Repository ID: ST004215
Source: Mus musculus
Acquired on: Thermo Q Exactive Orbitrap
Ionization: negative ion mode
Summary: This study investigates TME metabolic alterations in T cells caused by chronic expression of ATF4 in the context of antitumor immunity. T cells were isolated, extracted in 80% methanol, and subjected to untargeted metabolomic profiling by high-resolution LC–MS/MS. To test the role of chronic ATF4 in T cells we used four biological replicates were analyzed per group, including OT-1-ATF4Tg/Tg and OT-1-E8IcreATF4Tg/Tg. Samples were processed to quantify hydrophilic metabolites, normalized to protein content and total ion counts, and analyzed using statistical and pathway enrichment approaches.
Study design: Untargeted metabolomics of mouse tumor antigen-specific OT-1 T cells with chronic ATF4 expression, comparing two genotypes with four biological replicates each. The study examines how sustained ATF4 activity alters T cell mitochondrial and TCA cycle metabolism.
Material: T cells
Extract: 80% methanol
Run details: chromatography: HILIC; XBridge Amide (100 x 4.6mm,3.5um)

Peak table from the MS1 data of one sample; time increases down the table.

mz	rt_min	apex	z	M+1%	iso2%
141.040	12.00	1.2e5	-	-	-
132.094	12.00	1.2e5	-	-	-
320.971	12.00	9.0e4	-	-	-
178.973	12.00	8.1e4	-	-	-
814.022	12.00	5.5e4	-	-	-
82.003	12.02	2.1e5	-	-	-
120.067	12.02	5.5e4	-	-	-
172.031	12.05	3.3e5	-	-	-
120.038	12.05	2.9e5	-	-	-
446.982	12.05	9.2e4	-	-	-
201.038	12.05	7.6e4	-	-	-
89.018	12.05	5.7e4	-	-	-
140.996	12.08	4.2e5	-	-	-
132.091	12.08	1.9e5	-	-	-
140.986	12.10	1.1e5	-	-	-
141.046	12.10	8.6e4	-	-	-
129.019	12.10	7.5e4	-	-	-
347.020	12.10	4.4e4	-	-	-
304.999	12.13	9.3e4	-	-	-
183.077	12.13	9.2e4	-	-	-
113.024	12.13	7.7e4	-	-	-
199.078	12.13	7.1e4	-	-	-
116.037	12.13	4.6e4	-	-	-
117.976	12.13	4.4e4	-	-	-
130.083	12.16	2.6e5	-	-	-
140.666	12.16	2.4e5	-	-	-
141.042	12.16	1.3e5	-	-	-
623.985	12.16	1.2e5	-	-	-
776.013	12.16	1.1e5	-	-	-
97.027	12.16	1.0e5	-	-	-
532.982	12.16	9.7e4	-	-	-
191.020	12.16	8.8e4	-	-	-
191.056	12.16	7.1e4	-	-	-
198.038	12.16	6.0e4	-	-	-
223.368	12.19	3.9e5	-	-	-
222.669	12.19	3.8e5	-	-	-
88.936	12.19	2.5e5	-	-	-
129.931	12.19	2.5e5	-	-	-
304.463	12.19	2.4e5	-	-	-
130.242	12.19	2.3e5	-	-	-
305.581	12.19	2.2e5	-	-	-
282.976	12.19	2.1e5	-	-	-
177.041	12.19	1.8e5	-	-	-
386.226	12.19	1.2e5	-	-	-
694.009	12.19	1.2e5	-	-	-
787.992	12.19	1.2e5	-	-	-
387.824	12.19	1.1e5	-	-	-
304.879	12.19	1.1e5	-	-	-
735.009	12.19	9.5e4	-	-	-
728.025	12.19	8.1e4	-	-	-
540.102	12.19	6.9e4	-	-	-
115.940	12.19	6.8e4	-	-	-
593.021	12.19	6.7e4	-	-	-
72.009	12.19	4.2e4	-	-	-
156.028	12.21	2.3e5	-	-	-
222.929	12.21	1.5e5	-	-	-
184.023	12.21	1.2e5	-	-	-
554.016	12.21	9.8e4	-	-	-
897.505	12.21	7.0e4	-	-	-
331.000	12.21	6.7e4	-	-	-
778.997	12.24	1.2e5	-	-	-
858.016	12.24	7.9e4	-	-	-
248.996	12.24	5.7e4	-	-	-
305.009	12.27	2.7e5	-	-	-
739.505	12.27	1.9e5	-	-	-
581.044	12.27	1.7e5	-	-	-
575.496	12.27	1.3e5	-	-	-
141.197	12.27	1.2e5	-	-	-
705.990	12.27	8.8e4	-	-	-
658.977	12.27	7.2e4	-	-	-
223.029	12.30	4.2e5	-	-	-
809.026	12.30	4.0e5	-	-	-
82.003	12.30	2.4e5	-	-	-
657.500	12.30	1.9e5	-	-	-
200.972	12.30	1.7e5	-	-	-
836.984	12.30	1.6e5	-	-	-
246.074	12.30	1.6e5	-	-	-
709.983	12.30	1.4e5	-	-	-
210.088	12.30	1.2e5	-	-	-
769.028	12.30	6.8e4	-	-	-
635.017	12.32	2.7e5	-	-	-
128.005	12.32	2.0e5	-	-	-
213.075	12.32	1.7e5	-	-	-
594.991	12.32	1.2e5	-	-	-
223.058	12.32	1.2e5	-	-	-
305.166	12.32	1.1e5	-	-	-
717.020	12.32	9.3e4	-	-	-
762.967	12.32	9.2e4	-	-	-
305.083	12.32	7.3e4	-	-	-
305.005	12.35	4.1e5	-	-	-
444.985	12.35	2.8e5	-	-	-
698.504	12.35	1.6e5	-	-	-
604.517	12.35	1.5e5	-	-	-
821.509	12.35	1.5e5	-	-	-
411.991	12.35	1.3e5	-	-	-
832.987	12.35	1.2e5	-	-	-
123.056	12.35	1.1e5	-	-	-
472.037	12.35	1.1e5	-	-	-
696.993	12.35	1.0e5	-	-	-
241.217	12.35	9.9e4	-	-	-
